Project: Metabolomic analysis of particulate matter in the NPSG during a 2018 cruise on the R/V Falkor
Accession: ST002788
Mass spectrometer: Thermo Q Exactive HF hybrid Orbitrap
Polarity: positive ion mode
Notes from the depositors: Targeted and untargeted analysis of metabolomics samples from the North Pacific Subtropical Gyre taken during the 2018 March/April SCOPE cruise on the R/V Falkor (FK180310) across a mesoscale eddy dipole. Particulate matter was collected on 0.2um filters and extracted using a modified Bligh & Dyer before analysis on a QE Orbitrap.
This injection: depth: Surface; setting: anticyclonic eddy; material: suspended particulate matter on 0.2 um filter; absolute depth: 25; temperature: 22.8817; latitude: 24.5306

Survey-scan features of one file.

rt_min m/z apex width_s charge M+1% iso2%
10.71 94.066 9.1e4 231 - - -
10.71 287.149 4.7e4 33 - - -
10.72 176.103 1.1e5 12 - - -
10.72 230.175 4.6e4 11 - - -
10.75 83.050 5.6e4 103 - - -
10.75 154.005 5.5e4 32 - - -
10.75 254.999 4.8e4 15 - - -
10.77 129.091 8.6e4 216 - - -
10.77 227.212 5.8e4 74 - - -
10.77 112.062 5.1e4 14 - - -
10.77 283.282 4.9e4 17 - - -
10.77 261.133 4.3e4 12 - - -
10.77 273.170 4.1e4 7 - - -
10.77 128.107 4.0e4 9 - - -
10.78 135.117 8.1e4 203 - - -
10.78 438.998 5.1e4 43 - - -
10.78 308.207 4.4e4 5 - - -
10.78 184.097 4.0e4 8 - - -
10.80 140.021 2.6e5 193 - - -
10.80 253.180 5.9e4 124 - - -
10.80 218.102 4.9e4 12 - - -
10.80 274.201 4.8e4 28 - - -
10.80 190.956 4.8e4 19 - - -
10.80 88.040 4.5e4 13 - - -
10.80 279.001 4.0e4 17 - - -
10.81 113.060 2.6e5 205 - - -
10.81 95.049 9.2e4 7 - - -
10.81 225.148 7.0e4 195 - - -
10.81 269.175 7.0e4 203 - - -
10.81 295.190 6.3e4 16 - - -
10.81 294.155 4.4e4 18 - - -
10.81 126.091 4.3e4 26 - - -
10.81 139.087 4.2e4 7 - - -
10.81 289.164 4.1e4 23 - - -
10.83 155.107 2.1e5 202 - - -
10.83 179.107 2.1e5 436 - - -
10.83 107.086 1.5e5 440 - - -
10.83 195.102 1.2e5 143 - - -
10.83 167.071 6.6e4 26 - - -
10.83 167.143 5.1e4 9 - - -
10.83 366.212 5.1e4 12 - - -
10.83 220.118 4.7e4 35 - - -
10.83 183.113 4.0e4 17 - - -
10.84 259.030 5.7e4 10 - - -
10.84 251.164 5.4e4 67 - - -
10.87 102.055 1.5e5 14 - - -
10.87 211.056 1.4e5 14 - - -
10.87 222.149 6.8e4 8 - - -
10.87 266.160 5.8e4 141 - - -
10.87 272.185 5.3e4 15 - - -
10.87 140.015 4.9e4 5 - - -
10.87 141.014 4.3e4 5 - - -
10.89 252.083 1.6e5 14 - - -
10.89 64.016 1.6e5 191 - - -
10.89 115.557 6.1e4 14 - - -
10.89 292.063 5.4e4 9 - - -
10.92 213.149 1.2e5 200 - - -
10.92 225.207 7.5e4 200 - - -
10.92 206.077 6.3e4 33 - - -
10.92 354.939 5.8e4 55 - - -
10.92 273.170 5.4e4 30 - - -
10.92 410.238 4.6e4 14 - - -
10.92 87.056 4.3e4 15 - - -
10.92 178.082 4.2e4 6 - - -
10.92 348.238 4.0e4 8 - - -
10.92 214.108 3.9e4 8 - - -
10.93 181.122 2.0e5 489 - - -
10.93 306.191 1.7e5 191 - - -
10.93 151.075 1.0e5 226 - - -
10.93 215.092 9.3e4 521 - - -
10.93 166.098 7.1e4 203 - - -
10.93 177.091 6.7e4 190 - - -
10.93 209.154 6.6e4 143 - - -
10.93 226.107 5.9e4 91 - - -
10.93 143.070 5.6e4 144 - - -
10.93 391.284 5.4e4 30 - - -
10.93 259.008 5.1e4 18 - - -
10.93 140.107 4.5e4 6 - - -
10.95 125.096 2.1e5 407 - - -
10.95 262.165 2.0e5 194 - - -
10.95 157.980 9.2e4 154 - - -
10.95 301.165 8.3e4 176 - - -
10.95 316.175 7.1e4 203 - - -
10.95 122.072 6.6e4 61 - - -
10.95 112.084 6.3e4 186 - - -
10.95 244.191 5.1e4 14 - - -
10.95 140.079 4.2e4 8 - - -
10.95 271.190 4.1e4 6 - - -
10.96 418.160 2.3e5 9 - - -
10.96 127.076 1.8e5 196 - - -
10.96 241.143 1.5e5 318 - - -
10.96 255.123 1.0e5 267 - - -
10.96 257.138 1.0e5 201 - - -
10.96 156.102 9.4e4 199 - - -
10.96 95.546 6.6e4 22 - - -
10.96 360.238 6.3e4 173 - - -
10.96 149.060 5.4e4 15 - - -
10.96 304.212 5.3e4 24 - - -
10.96 287.149 5.3e4 16 - - -
10.96 223.987 4.8e4 13 - - -
